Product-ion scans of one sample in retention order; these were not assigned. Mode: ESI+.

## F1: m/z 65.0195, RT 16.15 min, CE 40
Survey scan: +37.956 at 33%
53.8499(100), 55.5891(99)

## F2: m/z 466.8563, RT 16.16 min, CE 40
62.9821(5), 128.9539(100)

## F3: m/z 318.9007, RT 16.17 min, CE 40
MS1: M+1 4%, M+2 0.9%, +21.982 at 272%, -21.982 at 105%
128.9540(100), 129.9574(38), 227.0181(3), 234.9205(4), 235.9222(3), 274.9122(8), 275.9149(16), 304.2307(4)

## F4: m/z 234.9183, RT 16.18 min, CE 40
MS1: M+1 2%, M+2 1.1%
128.9539(100)

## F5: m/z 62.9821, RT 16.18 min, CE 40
62.9821(100)

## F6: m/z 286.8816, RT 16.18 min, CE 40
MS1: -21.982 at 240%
161.9431(4), 186.9125(100), 204.9231(15), 286.8816(70)

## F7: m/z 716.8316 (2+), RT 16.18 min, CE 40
128.9539(100), 340.8833(8), 446.8479(32), 486.8405(55), 499.8304(13), 764.7467(7), 870.7062(21)

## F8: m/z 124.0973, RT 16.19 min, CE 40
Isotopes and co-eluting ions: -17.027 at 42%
80.0581(98), 96.0449(100)

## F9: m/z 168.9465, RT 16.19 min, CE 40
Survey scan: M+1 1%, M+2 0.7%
128.9539(100)

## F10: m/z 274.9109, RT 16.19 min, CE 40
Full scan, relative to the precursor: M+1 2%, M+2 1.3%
128.9538(100), 234.9186(5), 274.9109(6)

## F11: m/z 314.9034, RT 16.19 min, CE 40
128.9539(100), 234.9185(10), 274.9110(25), 314.9035(13)

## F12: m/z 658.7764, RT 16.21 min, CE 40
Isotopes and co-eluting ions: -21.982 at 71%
128.9538(100), 658.7762(23)

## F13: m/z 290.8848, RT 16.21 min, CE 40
128.9539(11), 144.9279(100), 290.8847(6)

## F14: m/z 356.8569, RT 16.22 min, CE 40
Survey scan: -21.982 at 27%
128.9538(20), 144.9278(100), 250.8923(7), 356.8569(19)

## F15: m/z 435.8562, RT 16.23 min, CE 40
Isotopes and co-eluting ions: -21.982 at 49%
62.9820(4), 128.9539(100)

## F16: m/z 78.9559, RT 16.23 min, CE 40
61.0110(32), 62.0189(5), 62.9903(5), 63.9981(100), 78.9560(18)

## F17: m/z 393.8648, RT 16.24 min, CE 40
62.9821(4), 128.9538(100)

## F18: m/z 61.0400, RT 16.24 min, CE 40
55.0844(2), 61.0400(100)

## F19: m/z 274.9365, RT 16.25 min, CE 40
128.9538(100), 234.9182(6)

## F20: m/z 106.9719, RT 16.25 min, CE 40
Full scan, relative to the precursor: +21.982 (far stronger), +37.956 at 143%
51.4798(7), 62.9820(100), 65.0181(9), 103.2499(8)

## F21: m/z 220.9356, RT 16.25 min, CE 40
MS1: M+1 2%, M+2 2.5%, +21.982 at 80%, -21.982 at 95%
128.9538(5), 202.9251(100), 220.9357(50)

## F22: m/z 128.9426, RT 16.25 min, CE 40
62.9820(100), 78.1279(13), 80.6338(14), 86.4373(15), 88.2450(13)

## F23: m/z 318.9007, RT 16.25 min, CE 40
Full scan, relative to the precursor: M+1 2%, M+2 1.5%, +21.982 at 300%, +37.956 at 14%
128.9539(100), 234.9185(5), 274.9109(24)

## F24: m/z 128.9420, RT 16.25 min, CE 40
61.9742(5), 62.9821(100), 84.9640(10)

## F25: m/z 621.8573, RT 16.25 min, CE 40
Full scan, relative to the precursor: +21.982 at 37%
62.9821(4), 128.9539(100), 233.0744(3), 413.8608(17), 518.3809(3)

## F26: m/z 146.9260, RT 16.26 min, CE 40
144.9371(30), 146.9263(100)

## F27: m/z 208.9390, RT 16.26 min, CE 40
128.9538(100)

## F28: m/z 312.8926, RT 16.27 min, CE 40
91.0545(100), 128.9538(4), 144.9279(33), 149.0238(41), 250.8922(11)

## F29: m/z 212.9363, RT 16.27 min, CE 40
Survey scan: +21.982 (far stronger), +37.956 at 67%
128.9538(100)

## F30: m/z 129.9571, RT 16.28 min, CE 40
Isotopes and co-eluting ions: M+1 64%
62.9822(23), 84.0448(5), 129.9573(100)

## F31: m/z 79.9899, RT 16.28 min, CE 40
53.0388(100), 63.9978(65)

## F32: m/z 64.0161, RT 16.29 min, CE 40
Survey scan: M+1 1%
61.4817(100), 61.9368(93)

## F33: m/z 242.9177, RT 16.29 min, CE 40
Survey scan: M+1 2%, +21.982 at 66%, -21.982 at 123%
224.9070(94), 242.9176(100)

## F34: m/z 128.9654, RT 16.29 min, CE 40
62.9391(15), 62.9821(100), 84.9640(15)

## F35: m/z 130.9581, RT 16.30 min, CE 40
62.9820(18), 81.2701(4), 130.9582(100)

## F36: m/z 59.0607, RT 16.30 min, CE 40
58.0657(1), 59.0607(100)

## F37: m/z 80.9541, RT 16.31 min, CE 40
53.0390(18), 65.9936(33), 79.0546(100), 80.9539(62)

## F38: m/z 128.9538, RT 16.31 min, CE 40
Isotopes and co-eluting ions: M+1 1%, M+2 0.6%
62.9820(21), 69.0129(5), 87.1089(5), 128.9538(100)

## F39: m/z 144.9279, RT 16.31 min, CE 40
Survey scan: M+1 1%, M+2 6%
62.5484(13), 65.5839(14), 69.4897(14), 91.6447(14), 91.7939(12), 99.9148(12), 138.9805(15), 144.9282(100)

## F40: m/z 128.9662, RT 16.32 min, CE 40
62.9820(100), 84.9638(7)

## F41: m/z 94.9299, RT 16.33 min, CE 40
55.0548(15), 67.0546(83), 68.0498(35), 93.0699(22), 94.9298(100)

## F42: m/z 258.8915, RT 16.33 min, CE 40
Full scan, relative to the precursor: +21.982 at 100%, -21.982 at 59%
50.0229(28), 94.9993(30), 96.0854(29), 129.9862(28), 258.8899(100)

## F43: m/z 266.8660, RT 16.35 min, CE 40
144.9279(23), 160.9018(100)

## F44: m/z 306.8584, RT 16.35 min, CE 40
144.9279(29), 160.9018(100), 306.8591(6)

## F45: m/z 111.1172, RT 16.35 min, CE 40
55.0546(61), 69.0699(100), 70.0653(95), 82.0527(40), 83.0605(77), 93.0699(60)

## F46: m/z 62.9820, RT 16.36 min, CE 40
60.6065(5), 62.9821(100)

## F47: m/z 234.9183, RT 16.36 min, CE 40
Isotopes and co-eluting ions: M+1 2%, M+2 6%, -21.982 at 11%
128.9538(100)

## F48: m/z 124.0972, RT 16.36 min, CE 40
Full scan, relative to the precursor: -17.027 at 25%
80.9814(83), 83.0606(93), 97.1294(85), 109.9564(100)

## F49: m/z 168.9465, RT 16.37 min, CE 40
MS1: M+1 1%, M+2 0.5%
62.9820(3), 128.9539(100)

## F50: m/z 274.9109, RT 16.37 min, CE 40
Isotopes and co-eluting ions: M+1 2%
128.9539(100), 234.9182(5), 274.9111(6)

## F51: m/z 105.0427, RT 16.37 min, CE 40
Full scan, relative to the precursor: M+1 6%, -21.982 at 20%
77.0391(50), 79.0544(38), 95.0492(100), 105.0451(37)

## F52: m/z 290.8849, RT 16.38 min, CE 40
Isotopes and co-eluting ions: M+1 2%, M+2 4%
128.9538(10), 144.9279(100), 250.8923(3), 290.8847(6)

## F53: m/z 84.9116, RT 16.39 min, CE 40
67.0169(2), 68.0246(4), 84.9115(100)

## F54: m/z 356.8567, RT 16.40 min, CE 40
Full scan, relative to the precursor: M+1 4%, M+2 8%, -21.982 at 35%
128.9539(19), 144.9279(100), 250.8923(7), 356.8571(20)

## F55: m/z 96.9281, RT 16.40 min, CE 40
64.9150(18), 96.9280(100)

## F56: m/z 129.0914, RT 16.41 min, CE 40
56.0079(18), 62.5573(24), 62.9821(100), 64.7289(21), 72.8214(22), 85.2957(19), 88.6825(21), 105.4608(21), 111.4750(20)

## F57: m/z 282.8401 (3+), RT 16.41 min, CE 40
144.9278(4), 160.9018(93), 162.9516(7), 176.8757(100), 236.9607(3), 264.8994(5), 282.8409(4)

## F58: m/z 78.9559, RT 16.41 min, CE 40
54.1772(9), 54.6215(9), 58.0222(9), 61.0111(25), 62.0189(9), 63.9542(8), 63.9980(100), 78.9559(100)

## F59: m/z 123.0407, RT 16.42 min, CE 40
54.0564(27), 67.0545(29), 78.9560(52), 81.0703(100), 100.0247(46)

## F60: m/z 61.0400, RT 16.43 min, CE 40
50.0811(1), 61.0400(100)

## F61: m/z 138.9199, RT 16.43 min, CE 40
50.9185(38), 88.9496(43), 98.0967(56), 111.0917(100), 114.1239(52)

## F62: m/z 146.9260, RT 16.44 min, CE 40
56.3576(25), 59.1050(27), 146.9264(100)

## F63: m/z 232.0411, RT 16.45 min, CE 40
50.1784(23), 57.1797(23), 63.6227(23), 82.5892(30), 133.1151(27), 160.9679(100), 232.0419(32)

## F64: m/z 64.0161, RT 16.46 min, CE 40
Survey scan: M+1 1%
51.2513(82), 51.5330(90), 52.8132(83), 52.8802(83), 52.9011(74), 53.1861(78), 53.3636(77), 54.6559(83), 55.0246(88), 56.7093(84), 56.7308(74), 57.2686(79), 57.5000(73), 58.8226(71), 58.8593(72), 61.2866(100), 61.7801(85), 61.9306(81)

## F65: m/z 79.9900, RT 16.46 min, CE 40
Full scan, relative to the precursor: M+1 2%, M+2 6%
50.6946(67), 53.0390(100), 60.5873(69)

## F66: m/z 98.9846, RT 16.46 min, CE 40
71.0496(2), 92.0333(3), 98.9845(100)

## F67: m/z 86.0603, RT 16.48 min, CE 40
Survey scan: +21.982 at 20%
69.0339(5), 86.0603(100)

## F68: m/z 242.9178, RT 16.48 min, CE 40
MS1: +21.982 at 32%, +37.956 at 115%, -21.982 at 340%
76.0809(7), 86.9041(7), 144.9278(17), 224.9070(85), 242.9177(100)

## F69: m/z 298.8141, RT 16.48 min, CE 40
160.9018(17), 176.8759(100)

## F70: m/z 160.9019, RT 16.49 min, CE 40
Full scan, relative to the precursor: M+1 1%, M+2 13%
133.0648(3), 160.9019(100)

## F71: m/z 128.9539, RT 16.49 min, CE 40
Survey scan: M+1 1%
53.0232(6), 62.9821(19), 70.1736(6), 91.4449(7), 128.9540(100)

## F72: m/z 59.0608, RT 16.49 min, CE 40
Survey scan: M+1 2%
59.0607(100)

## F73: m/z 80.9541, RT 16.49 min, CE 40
53.0390(19), 65.9937(36), 79.0545(100), 80.9540(44)

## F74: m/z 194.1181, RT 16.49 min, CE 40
71.0733(4), 72.0810(30), 98.9845(18), 123.0114(11), 135.0443(6), 158.9611(54), 176.9717(100), 194.1157(5)

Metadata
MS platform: Thermo Q Exactive HF-X Orbitrap
Preparation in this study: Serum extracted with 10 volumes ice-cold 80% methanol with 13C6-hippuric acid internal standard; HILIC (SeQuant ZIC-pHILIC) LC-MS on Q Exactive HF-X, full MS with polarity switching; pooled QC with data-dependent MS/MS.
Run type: pooled QC
Method: positive ion data-dependent MS/MS
Run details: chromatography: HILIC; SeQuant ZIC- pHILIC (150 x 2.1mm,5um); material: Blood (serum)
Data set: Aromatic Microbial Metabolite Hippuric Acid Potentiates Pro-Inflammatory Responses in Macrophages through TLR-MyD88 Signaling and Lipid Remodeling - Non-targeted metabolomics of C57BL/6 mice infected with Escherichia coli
